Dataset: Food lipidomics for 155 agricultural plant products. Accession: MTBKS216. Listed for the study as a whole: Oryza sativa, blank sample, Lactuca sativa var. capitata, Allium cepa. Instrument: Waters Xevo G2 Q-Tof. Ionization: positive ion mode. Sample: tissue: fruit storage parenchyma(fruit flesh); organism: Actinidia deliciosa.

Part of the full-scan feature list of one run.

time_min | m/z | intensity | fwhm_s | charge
0.06 | 149.028 | 3.3e2 | 2 | -
0.07 | 147.935 | 5.2e2 | 2 | -
0.07 | 146.984 | 4.1e2 | 2 | -
0.09 | 144.984 | 4.7e2 | 3 | -
0.09 | 171.154 | 4.5e2 | 2 | -
0.09 | 199.171 | 4.7e2 | 2 | -
0.10 | 171.141 | 3.7e2 | 3 | -
0.10 | 170.134 | 6.8e2 | 3 | -
0.10 | 128.109 | 2.4e2 | 2 | -
0.11 | 147.931 | 6.3e2 | 4 | -
0.11 | 155.979 | 2.9e2 | 3 | -
0.12 | 182.991 | 2.4e2 | 2 | -
0.13 | 169.132 | 4.8e2 | 3 | -
0.14 | 170.130 | 3.9e2 | 4 | -
0.14 | 146.983 | 2.5e2 | 2 | -
0.14 | 196.993 | 2.4e2 | 2 | -
0.15 | 190.959 | 4.3e2 | 5 | -
0.15 | 197.005 | 3.9e2 | 2 | -
0.16 | 141.960 | 2.4e2 | 2 | -
0.17 | 147.935 | 5.4e2 | 2 | -
0.17 | 188.961 | 7.8e2 | 2 | -
0.17 | 190.957 | 5.7e2 | 5 | -
0.18 | 182.987 | 2.3e2 | 2 | -
0.18 | 139.041 | 2.7e2 | 2 | -
0.20 | 188.959 | 3.8e2 | 2 | -
0.20 | 146.980 | 3.2e2 | 11 | -
0.20 | 197.001 | 3.3e2 | 3 | -
0.21 | 147.927 | 5.5e2 | 8 | -
0.21 | 129.107 | 2.7e2 | 4 | -
0.23 | 144.983 | 7.2e2 | 10 | -
0.23 | 628.386 | 3.7e2 | 8 | -
0.25 | 516.306 | 3.3e2 | 8 | -
0.27 | 147.068 | 8.1e2 | 8 | -
0.27 | 239.147 | 4.2e2 | 7 | -
0.27 | 360.206 | 2.8e2 | 7 | -
0.31 | 116.072 | 4.7e2 | 6 | -
0.31 | 177.094 | 2.4e2 | 7 | -
0.33 | 157.047 | 4.5e2 | 7 | -
0.33 | 188.950 | 3.8e2 | 8 | -
0.34 | 204.089 | 9.2e2 | 6 | -
0.34 | 303.050 | 6.6e2 | 5 | -
0.34 | 160.075 | 9.1e2 | 1 | -
0.34 | 251.185 | 6.6e2 | 1 | -
0.34 | 308.089 | 3.0e2 | 4 | -
0.34 | 107.071 | 2.6e2 | 2 | -
0.34 | 155.106 | 4.2e2 | 6 | -
0.34 | 169.119 | 4.1e2 | 1 | -
0.34 | 213.112 | 3.6e2 | 1 | -
0.34 | 171.102 | 2.7e2 | 9 | -
0.34 | 287.979 | 2.7e2 | 2 | -
0.35 | 163.132 | 7.3e2 | 2 | -
0.35 | 171.150 | 7.2e2 | 4 | -
0.35 | 173.119 | 3.6e2 | 2 | -
0.35 | 220.108 | 2.3e2 | 7 | -
0.35 | 210.062 | 6.2e2 | 2 | -
0.35 | 227.151 | 4.8e2 | 2 | -
0.35 | 209.158 | 4.7e2 | 1 | -
0.36 | 218.100 | 6.5e2 | 6 | -
0.36 | 183.106 | 2.8e2 | 2 | -
0.36 | 141.960 | 2.7e2 | 4 | -
0.36 | 207.153 | 2.7e2 | 2 | -
0.36 | 175.117 | 5.0e2 | 2 | -
0.36 | 438.970 | 3.7e2 | 2 | -
0.36 | 157.052 | 3.0e2 | 1 | -
0.36 | 199.040 | 2.4e2 | 2 | -
0.36 | 169.139 | 2.4e2 | 1 | -
0.37 | 170.129 | 7.2e2 | 7 | -
0.37 | 144.973 | 4.9e2 | 2 | -
0.37 | 202.115 | 3.0e2 | 2 | -
0.37 | 226.180 | 5.4e2 | 2 | -
0.37 | 230.979 | 3.3e2 | 2 | -
0.37 | 684.913 | 2.9e2 | 2 | -
0.37 | 188.964 | 2.5e2 | 2 | -
0.37 | 129.026 | 6.4e2 | 2 | -
0.37 | 193.075 | 4.0e2 | 2 | -
0.37 | 209.119 | 3.5e2 | 2 | -
0.37 | 129.058 | 2.8e2 | 2 | -
0.38 | 197.000 | 7.7e2 | 4 | -
0.38 | 149.929 | 5.0e2 | 2 | -
0.38 | 682.904 | 3.7e2 | 3 | -
0.38 | 393.977 | 2.8e2 | 4 | -
0.38 | 155.975 | 6.8e2 | 5 | -
0.38 | 230.989 | 3.6e2 | 3 | -
0.39 | 226.185 | 3.5e2 | 5 | -
0.39 | 188.956 | 7.2e2 | 2 | -
0.39 | 271.156 | 2.5e2 | 2 | -
0.40 | 218.099 | 3.6e2 | 2 | -
0.40 | 139.003 | 3.2e2 | 2 | -
0.40 | 684.929 | 3.2e2 | 2 | -
0.40 | 170.124 | 3.5e2 | 2 | -
0.41 | 438.979 | 7.5e2 | 4 | 1
0.41 | 182.985 | 6.0e2 | 6 | -
0.41 | 190.953 | 4.1e2 | 5 | -
0.41 | 391.273 | 2.5e2 | 2 | -
0.41 | 279.092 | 3.5e2 | 2 | -
0.41 | 129.097 | 2.9e2 | 2 | -
0.42 | 147.932 | 6.3e2 | 7 | -
0.42 | 684.936 | 3.6e2 | 2 | -
0.42 | 148.056 | 5.0e2 | 2 | -
0.42 | 157.017 | 2.5e2 | 4 | -
